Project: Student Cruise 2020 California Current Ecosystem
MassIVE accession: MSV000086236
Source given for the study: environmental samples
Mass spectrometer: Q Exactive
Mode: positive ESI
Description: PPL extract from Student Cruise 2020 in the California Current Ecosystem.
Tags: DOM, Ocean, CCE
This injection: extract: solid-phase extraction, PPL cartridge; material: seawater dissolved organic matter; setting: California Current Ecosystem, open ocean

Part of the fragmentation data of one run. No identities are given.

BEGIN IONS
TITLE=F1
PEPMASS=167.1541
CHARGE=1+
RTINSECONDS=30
167.1542 46
143.9968 6
125.9863 3
125.0711 3
120.9810 16
102.9706 25
84.9602 100
END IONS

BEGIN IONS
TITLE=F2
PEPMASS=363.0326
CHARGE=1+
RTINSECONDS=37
345.1412 72
331.1477 70
331.0987 100
313.1377 42
235.1076 61
217.0680 44
194.0816 61
193.0978 45
187.0578 49
176.0700 41
150.0665 73
149.0627 85
134.0601 46
130.0861 43
128.0707 57
126.0554 46
110.0603 72
98.0606 53
87.0447 45
84.0815 47
84.0449 59
83.0497 42
END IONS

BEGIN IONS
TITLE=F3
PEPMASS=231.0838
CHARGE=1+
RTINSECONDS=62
231.0841 100
213.1249 3
213.0658 3
195.0772 2
156.0657 2
153.0662 2
153.0546 2
139.0394 2
138.0550 2
136.0391 2
130.0865 3
128.0707 2
126.0550 3
114.0554 2
112.0761 2
111.0444 3
110.0607 2
99.0444 2
95.0498 2
84.0450 2
83.0496 2
81.0341 2
END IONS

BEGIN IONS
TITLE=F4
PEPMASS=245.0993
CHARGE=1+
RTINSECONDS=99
245.0987 100
227.0828 3
200.0914 2
177.0954 4
176.0922 2
170.0819 3
167.0702 2
146.0814 5
144.0658 3
142.0507 6
139.0393 2
126.0555 2
125.0604 3
121.0651 2
112.0869 2
111.0447 4
110.0603 3
107.0497 2
102.0555 4
99.0444 3
84.0451 3
83.0499 3
END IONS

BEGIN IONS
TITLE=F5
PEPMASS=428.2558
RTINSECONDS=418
428.2542 100
411.1605 12
393.1914 11
393.1528 16
392.2796 16
379.1374 20
375.1796 10
365.1586 13
361.1647 12
361.1269 16
351.1430 14
333.1691 10
333.1326 19
319.1169 14
315.1586 12
315.1218 11
301.1429 10
301.1064 16
287.1272 11
273.1117 15
245.1170 10
231.1019 9
END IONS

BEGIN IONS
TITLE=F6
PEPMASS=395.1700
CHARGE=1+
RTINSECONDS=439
395.1682 100
378.1590 46
363.1442 61
360.1519 63
345.1333 53
317.1386 78
303.1232 52
299.1641 43
299.1278 49
285.1484 46
285.1124 60
271.1331 56
257.1170 80
243.1379 43
243.1015 51
239.1074 47
229.1220 58
215.1068 59
201.0913 42
197.0963 47
173.0961 44
109.0652 42
END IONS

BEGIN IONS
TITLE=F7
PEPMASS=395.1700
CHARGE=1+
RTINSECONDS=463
395.1682 100
363.1434 49
345.1705 41
345.1330 43
335.1492 38
317.1382 56
303.1230 52
299.1645 45
285.1486 39
285.1125 58
275.1280 41
271.1329 45
271.0964 37
257.1175 75
243.1014 51
239.1072 43
229.1225 50
215.1071 53
201.0909 38
197.0965 37
187.1118 37
157.1011 39
END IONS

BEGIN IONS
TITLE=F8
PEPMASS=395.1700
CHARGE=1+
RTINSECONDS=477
395.1686 100
363.1421 37
345.1702 34
335.1488 37
317.1751 37
317.1387 57
303.1232 53
285.1487 39
285.1125 52
275.1281 43
257.1530 34
257.1174 65
243.1382 36
243.1013 52
239.1434 34
239.1072 39
229.1220 57
215.1069 56
211.1121 37
201.0915 34
197.0963 35
109.0653 39
END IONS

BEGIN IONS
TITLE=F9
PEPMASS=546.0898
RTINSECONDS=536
546.0904 100
510.3609 26
497.2016 12
492.3473 17
372.1494 18
258.1257 20
246.0816 12
210.1055 12
181.0862 11
149.0966 12
141.0551 11
135.0804 14
131.0860 12
123.0804 14
119.0861 15
109.0653 16
107.0859 12
105.0704 13
96.0812 23
95.0497 17
93.0705 12
83.0498 12
END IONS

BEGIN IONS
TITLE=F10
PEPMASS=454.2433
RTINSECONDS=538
437.2263 39
419.2105 50
405.1959 100
405.1510 42
387.1804 69
377.1560 36
373.1672 46
373.1251 35
359.1861 66
345.1703 54
345.1326 51
341.1756 40
327.1594 70
313.1433 43
309.1483 41
299.1647 44
285.1487 43
271.1330 38
267.1382 37
184.0734 58
133.1013 35
119.0857 37
END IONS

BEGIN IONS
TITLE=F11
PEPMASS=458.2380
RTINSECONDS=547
458.2431 100
409.1878 66
391.1755 41
381.1955 28
377.1595 51
376.3218 33
363.1824 34
359.1484 38
358.3103 33
349.1648 41
331.1541 53
317.1383 46
303.1591 30
299.1280 45
289.1439 31
285.1124 31
271.1326 36
257.1174 37
229.1225 30
215.1071 28
173.0958 27
109.0652 30
END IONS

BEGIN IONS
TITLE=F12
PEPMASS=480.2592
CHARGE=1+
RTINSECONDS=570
445.2213 45
431.2127 100
413.1969 93
399.1803 54
385.2021 71
371.1873 55
353.1756 75
325.1812 46
311.1654 50
184.0739 49
159.1165 45
157.1016 50
147.0808 46
145.1013 48
135.0809 46
121.1013 60
119.0855 56
107.0858 63
95.0859 62
95.0497 52
93.0705 68
81.0705 54
END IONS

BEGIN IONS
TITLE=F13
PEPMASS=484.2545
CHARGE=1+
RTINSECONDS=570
448.2860 47
435.2055 100
417.1877 72
403.1758 73
389.1974 50
385.1613 53
375.1821 58
357.1707 78
343.1550 73
329.1756 50
325.1445 66
297.1491 55
283.1339 49
203.1070 44
173.0968 45
161.0962 50
135.0802 48
119.0858 62
109.0652 53
107.0859 56
95.0859 44
93.0704 46
END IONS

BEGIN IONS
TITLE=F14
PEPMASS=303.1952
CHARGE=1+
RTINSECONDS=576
303.1953 100
285.2420 43
285.1846 32
285.1480 23
271.1330 32
243.1378 50
243.0997 22
229.1224 28
225.1279 27
197.1325 30
183.1167 36
173.0961 24
169.1013 23
159.1169 23
157.1014 23
123.0806 24
119.0856 25
109.1015 33
107.0859 26
95.0860 55
84.0813 38
81.0704 32
END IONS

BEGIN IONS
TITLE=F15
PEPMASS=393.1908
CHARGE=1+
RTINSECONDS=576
393.1875 92
361.3296 100
361.2010 48
357.2978 46
319.1527 50
315.1576 60
301.1423 80
287.1630 67
283.1317 56
273.1476 47
269.1526 47
269.1162 46
255.1379 54
241.1225 79
227.1070 49
213.1273 52
209.0971 44
199.1122 48
171.1165 47
151.1118 47
133.1013 46
119.0858 47
END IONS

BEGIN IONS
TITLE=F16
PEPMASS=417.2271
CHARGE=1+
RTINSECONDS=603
417.2327 100
385.2036 45
368.1324 28
325.1803 34
173.0958 27
159.0778 34
147.0804 67
145.1015 32
145.0620 28
135.0805 31
133.1013 36
121.1012 34
121.0649 34
119.0857 46
109.1014 30
109.0651 27
107.0860 45
105.0703 36
95.0860 40
95.0497 29
93.0703 37
81.0706 27
END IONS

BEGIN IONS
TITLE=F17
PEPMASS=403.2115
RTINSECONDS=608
403.2078 100
371.1848 53
343.1899 27
311.1642 26
293.1542 29
251.1434 26
171.1167 25
161.0963 26
159.1170 29
157.1010 25
147.1169 23
147.0804 26
145.1016 31
135.0804 23
133.1014 25
131.0857 25
119.0856 38
109.1015 25
107.0859 28
95.0860 36
93.0704 31
81.0705 27
END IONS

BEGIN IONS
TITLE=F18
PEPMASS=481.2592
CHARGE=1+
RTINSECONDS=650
445.2752 70
393.2096 58
323.1294 72
322.1275 52
253.0526 97
252.0499 100
251.0476 72
161.0960 46
159.1160 42
157.1015 52
147.0807 49
145.1017 47
133.1015 52
121.1013 63
119.0858 63
109.1019 58
109.0652 51
107.0860 68
105.0703 51
95.0861 80
93.0706 50
81.0705 67
END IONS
